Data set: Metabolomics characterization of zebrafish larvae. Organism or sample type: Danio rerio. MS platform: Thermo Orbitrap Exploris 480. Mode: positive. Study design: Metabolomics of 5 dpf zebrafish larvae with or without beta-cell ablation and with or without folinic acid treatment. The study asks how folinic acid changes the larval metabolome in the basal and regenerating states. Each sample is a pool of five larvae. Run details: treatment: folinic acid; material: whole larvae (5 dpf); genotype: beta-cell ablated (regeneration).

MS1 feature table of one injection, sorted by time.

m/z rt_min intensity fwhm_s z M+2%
756.481 2.82 2.1e5 3 1 -
225.112 2.82 1.9e5 6 - -
228.160 2.82 1.7e5 5 - -
205.159 2.82 1.6e5 3 - -
565.139 2.82 1.6e5 3 - -
552.293 2.82 1.5e5 4 - -
792.578 2.82 1.3e5 14 - -
834.489 2.82 1.2e5 4 - -
653.545 2.82 9.7e4 9 - -
208.133 2.82 9.6e4 3 - -
719.466 2.82 9.6e4 4 - -
257.092 2.83 7.3e5 4 - -
787.669 2.83 7.0e5 4 1 21
315.173 2.83 6.1e5 5 1 -
815.699 2.83 4.6e5 4 1 -
813.684 2.83 4.3e5 4 1 -
536.252 2.83 3.7e5 4 1 -
380.182 2.83 3.4e5 3 - -
752.485 2.83 3.4e5 5 1 -
814.523 2.83 3.1e5 5 1 -
547.194 2.83 2.8e5 4 - -
577.519 2.83 2.8e5 33 - -
284.105 2.83 2.7e5 3 - -
423.387 2.83 2.0e5 11 - -
620.364 2.83 2.0e5 3 - -
245.138 2.83 1.6e5 4 - -
801.685 2.83 1.5e5 3 - -
726.470 2.83 1.5e5 4 - -
674.439 2.83 1.5e5 4 1 -
288.219 2.83 1.4e5 4 - -
812.544 2.83 1.4e5 13 - -
734.497 2.83 1.4e5 3 - -
841.716 2.83 1.2e5 3 - -
432.223 2.83 1.1e5 3 - -
780.481 2.83 1.1e5 3 - -
763.493 2.83 1.1e5 3 - -
207.102 2.83 9.8e4 4 - -
374.211 2.83 9.2e4 4 - -
299.139 2.83 8.5e4 4 - -
333.173 2.84 2.0e5 5 - -
459.146 2.84 1.7e5 3 - -
664.390 2.84 1.4e5 3 - -
216.159 2.85 8.5e5 5 - -
299.103 2.85 5.1e5 3 - -
313.148 2.85 4.8e5 4 - -
298.101 2.85 3.9e5 5 - -
447.132 2.85 1.7e5 3 - -
476.148 2.85 1.6e5 3 - -
702.471 2.85 1.4e5 5 - -
316.111 2.85 1.4e5 3 - -
209.138 2.85 1.2e5 7 - -
422.384 2.86 8.9e5 7 - -
269.071 2.86 8.8e5 3 - -
271.101 2.86 8.8e5 3 - -
550.342 2.86 8.7e5 3 1 -
298.274 2.86 8.3e5 3 - -
433.167 2.86 8.1e5 3 - -
610.350 2.86 7.5e5 3 1 -
256.264 2.86 6.7e5 2 - -
434.174 2.86 5.8e5 3 - -
361.107 2.86 5.6e5 3 - -
466.410 2.86 4.9e5 6 1 -
417.337 2.86 4.1e5 3 - -
580.148 2.86 3.9e5 3 - -
500.374 2.86 3.8e5 3 - -
154.051 2.86 3.8e5 3 - -
286.102 2.86 3.8e5 5 - -
358.140 2.86 3.6e5 3 - -
566.570 2.86 3.4e5 6 - -
510.437 2.86 3.2e5 5 - -
405.358 2.86 3.1e5 7 - -
636.422 2.86 2.8e5 5 - -
445.310 2.86 2.6e5 3 - -
279.232 2.86 2.6e5 2 - -
548.160 2.86 2.4e5 3 - -
432.249 2.86 2.4e5 2 - -
216.196 2.86 2.3e5 5 - -
179.078 2.86 2.3e5 4 - -
297.080 2.86 2.1e5 5 - -
376.223 2.86 2.1e5 6 - -
676.455 2.86 2.1e5 5 - -
622.407 2.86 2.0e5 4 - -
239.103 2.86 2.0e5 5 - -
267.180 2.86 1.9e5 4 - -
165.091 2.86 1.9e5 10 - -
258.170 2.86 1.8e5 3 - -
620.393 2.86 1.8e5 3 - -
223.154 2.86 1.7e5 3 - -
358.243 2.86 1.7e5 3 - -
664.458 2.86 1.7e5 2 - -
652.362 2.86 1.6e5 4 - -
614.427 2.86 1.6e5 3 - -
648.424 2.86 1.4e5 3 - -
694.466 2.86 1.4e5 3 - -
731.607 2.86 1.4e5 3 - -
340.233 2.86 1.3e5 4 - -
272.086 2.86 1.2e5 3 - -
634.408 2.86 1.1e5 3 - -
190.097 2.87 8.7e5 3 - -
415.353 2.87 7.3e5 4 1 -
